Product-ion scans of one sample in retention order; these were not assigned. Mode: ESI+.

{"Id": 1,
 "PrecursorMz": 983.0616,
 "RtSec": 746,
 "peak_list": [[223.0910, 11], [300.0647, 5], [303.0627, 7], [357.0715, 6], [519.8511, 14], [530.8392, 9], [650.0869, 6], [688.5156, 6], [694.7810, 4], [749.2960, 12], [757.6601, 6], [775.1012, 9], [777.5824, 10], [799.5982, 12], [811.8112, 11], [821.9763, 9], [822.8299, 7], [886.6583, 7], [891.5124, 4], [922.0060, 100], [923.0092, 33], [923.0893, 8], [923.2864, 5], [924.0342, 13], [943.9839, 7]]}

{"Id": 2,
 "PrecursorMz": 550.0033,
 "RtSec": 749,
 "peak_list": [[209.9672, 50], [216.8376, 75], [236.8521, 57], [248.9961, 60], [267.9897, 48], [278.0290, 55], [286.9463, 71], [296.9013, 53], [304.9118, 54], [319.1835, 76], [320.8396, 46], [362.3308, 53], [366.9131, 49], [370.9219, 72], [373.2407, 57], [379.9980, 46], [385.0185, 76], [396.8651, 78], [402.8126, 58], [403.8019, 54], [415.3198, 53], [419.0284, 58], [428.7448, 100], [431.8969, 69], [440.4297, 52], [453.9284, 46], [545.9548, 69], [546.3121, 81]]}

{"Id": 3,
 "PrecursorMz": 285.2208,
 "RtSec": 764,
 "peak_list": [[181.1000, 53], [188.9886, 54], [206.0296, 15], [226.9974, 44], [243.1772, 45], [256.9182, 28], [257.9153, 40], [264.8943, 36], [264.9279, 41], [264.9974, 100], [265.1296, 33], [270.9803, 62], [280.8889, 34], [283.1982, 44]]}

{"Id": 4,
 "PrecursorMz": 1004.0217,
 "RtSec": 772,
 "peak_list": [[216.0777, 9], [565.7766, 7], [603.7261, 5], [655.5958, 6], [657.6647, 7], [677.1264, 4], [681.2560, 10], [686.6987, 4], [720.0337, 5], [791.9255, 5], [808.6993, 7], [813.7892, 6], [834.4942, 5], [838.7328, 3], [858.7402, 5], [881.9651, 5], [890.5283, 4], [922.0303, 11], [943.9952, 100], [944.5854, 6], [945.0020, 9], [945.3997, 3], [946.0059, 6], [970.8154, 6], [1001.7238, 3]]}

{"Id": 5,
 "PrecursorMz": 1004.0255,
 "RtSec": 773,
 "peak_list": [[175.0342, 8], [348.9941, 9], [353.2675, 14], [466.9768, 11], [531.2296, 16], [612.5478, 9], [628.5621, 15], [639.7811, 5], [682.8193, 8], [689.7377, 8], [705.6741, 9], [706.9722, 8], [736.7859, 10], [739.8430, 11], [747.7969, 18], [774.7616, 6], [779.5693, 10], [812.6431, 11], [834.4718, 6], [859.7079, 6], [862.5217, 10], [866.0826, 7], [893.5007, 8], [922.0390, 9], [943.9914, 100], [945.9786, 6], [1000.4712, 10]]}

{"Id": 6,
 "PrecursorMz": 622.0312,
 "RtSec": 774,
 "peak_list": [[182.9281, 7], [265.9082, 9], [290.9273, 8], [325.8059, 6], [329.9704, 9], [352.1906, 7], [352.9521, 9], [356.2110, 10], [361.9090, 7], [366.9609, 7], [373.9764, 8], [378.9622, 6], [382.9241, 9], [395.8414, 11], [415.9740, 6], [416.8644, 7], [450.9835, 7], [454.9354, 9], [456.0118, 9], [458.9224, 12], [459.0452, 9], [470.8448, 9], [502.8063, 10], [508.2789, 8], [540.0212, 17], [574.9185, 7], [581.1800, 9], [622.0275, 100]]}

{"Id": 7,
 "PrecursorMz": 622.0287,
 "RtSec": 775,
 "peak_list": [[318.8926, 9], [319.9098, 9], [372.9542, 14], [398.9543, 7], [413.9795, 7], [457.9938, 17], [459.1996, 10], [476.9901, 10], [486.8772, 7], [532.9586, 7], [540.0020, 20], [549.0432, 16], [558.0091, 10], [622.0311, 100]]}

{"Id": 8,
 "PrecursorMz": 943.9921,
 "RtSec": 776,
 "peak_list": [[231.0373, 5], [355.4317, 7], [368.1603, 10], [528.6951, 6], [538.8618, 4], [562.9085, 6], [587.6073, 8], [626.6393, 5], [663.6895, 7], [685.7890, 8], [702.7977, 7], [706.2053, 6], [706.7778, 5], [723.6052, 3], [723.6750, 7], [724.6164, 6], [730.7464, 5], [737.7898, 8], [766.7693, 5], [772.1553, 7], [780.7446, 5], [787.8533, 5], [797.1180, 4], [799.8229, 4], [835.7174, 8], [857.9211, 7], [943.9964, 100]]}

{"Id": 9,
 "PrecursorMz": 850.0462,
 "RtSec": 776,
 "peak_list": [[248.9097, 10], [304.7429, 6], [411.9442, 4], [442.0636, 7], [494.8884, 12], [501.0160, 9], [502.8941, 10], [567.7794, 9], [596.8812, 12], [597.8035, 10], [629.9312, 5], [648.7162, 6], [668.6509, 7], [701.7705, 16], [745.2785, 7], [805.5831, 5], [807.9941, 100], [808.9887, 12], [809.9927, 17]]}

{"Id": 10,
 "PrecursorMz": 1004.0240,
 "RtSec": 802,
 "peak_list": [[200.0331, 13], [361.2620, 6], [580.8362, 8], [622.8739, 8], [650.5169, 7], [662.7576, 13], [665.8901, 7], [685.9188, 7], [697.0582, 11], [703.4970, 15], [714.6609, 9], [716.7931, 8], [730.6406, 8], [742.7941, 10], [744.7894, 10], [769.6339, 6], [793.7716, 10], [794.6669, 7], [815.8045, 6], [816.5703, 6], [825.0469, 11], [848.6983, 11], [852.1277, 15], [871.7274, 9], [904.8011, 9], [921.9973, 16], [943.9940, 100], [944.9833, 24]]}

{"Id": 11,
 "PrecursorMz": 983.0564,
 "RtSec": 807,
 "peak_list": [[338.9660, 9], [614.5927, 6], [645.7171, 10], [646.6746, 11], [667.8983, 8], [693.8010, 8], [776.7308, 12], [776.8906, 7], [783.6358, 6], [843.6846, 7], [870.6294, 4], [907.5989, 7], [922.0095, 100], [922.8141, 4], [923.0139, 23], [924.0264, 16], [944.0733, 6]]}

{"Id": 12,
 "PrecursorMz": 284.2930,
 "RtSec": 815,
 "peak_list": [[202.8914, 5], [220.9620, 13], [228.9912, 14], [232.9086, 15], [236.9866, 15], [276.9376, 9], [284.2942, 100]]}

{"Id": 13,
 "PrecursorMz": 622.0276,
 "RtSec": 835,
 "peak_list": [[176.0684, 9], [319.9769, 5], [321.9280, 5], [339.0710, 5], [342.9478, 4], [350.8918, 10], [376.8715, 9], [452.3385, 10], [455.9868, 9], [478.8206, 7], [485.8909, 9], [539.9897, 7], [540.0617, 3], [541.0238, 6], [582.8068, 4], [589.1580, 3], [602.0007, 8], [622.0318, 100]]}

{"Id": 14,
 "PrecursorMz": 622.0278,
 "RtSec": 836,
 "peak_list": [[309.0459, 6], [310.0221, 12], [313.9030, 10], [364.8252, 7], [364.8877, 7], [368.8156, 11], [369.9751, 5], [387.8086, 6], [393.9757, 10], [402.8347, 9], [422.0348, 9], [456.9795, 8], [493.9893, 7], [507.0959, 5], [539.9946, 21], [541.0093, 5], [558.0181, 7], [590.7755, 10], [622.0320, 100]]}

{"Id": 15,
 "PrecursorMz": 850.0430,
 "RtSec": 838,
 "peak_list": [[340.8177, 7], [342.8661, 13], [505.4409, 14], [544.8997, 9], [549.8431, 9], [568.7491, 5], [580.8074, 4], [591.9469, 10], [595.4298, 7], [616.9827, 16], [662.7600, 9], [670.8624, 10], [671.9809, 13], [698.8188, 14], [719.0356, 12], [762.1055, 6], [789.7200, 10], [802.1373, 9], [808.0026, 100], [808.9917, 15], [809.1212, 6], [810.0186, 11]]}

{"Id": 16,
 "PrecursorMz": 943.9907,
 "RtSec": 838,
 "peak_list": [[348.0033, 3], [530.9217, 4], [539.9071, 6], [551.8649, 4], [560.2548, 8], [564.8883, 4], [570.9357, 5], [571.6695, 4], [619.8590, 5], [650.1258, 7], [670.9649, 3], [678.8265, 5], [679.7982, 3], [725.8784, 4], [750.1716, 5], [784.2982, 4], [803.1564, 3], [807.7122, 3], [903.9929, 5], [939.9916, 5], [943.9902, 100]]}

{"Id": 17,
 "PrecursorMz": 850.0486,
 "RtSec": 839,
 "peak_list": [[321.9837, 10], [337.1061, 5], [353.2570, 9], [369.4540, 3], [397.0499, 8], [486.9635, 6], [507.2468, 7], [552.8386, 4], [562.7072, 7], [589.9487, 8], [596.7015, 5], [597.3325, 8], [619.1716, 6], [636.0002, 5], [649.0290, 8], [651.8264, 6], [694.9071, 5], [696.0060, 5], [804.3974, 3], [807.9988, 100], [808.0738, 8], [808.4532, 4], [809.0056, 20], [809.3923, 3], [809.4951, 9], [809.5516, 6]]}

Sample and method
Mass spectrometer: maXis
Study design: Fungus garden samples from the ant Trachymyrmex septentrionalis were collected at several sites and extracted for untargeted LC-MS/MS. The data serve as a test set for the Network Annotation Propagation tool, with no experimental comparison.
Sample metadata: method: C18 reversed phase, ESI, maXis Q-TOF; run type: blank
Project: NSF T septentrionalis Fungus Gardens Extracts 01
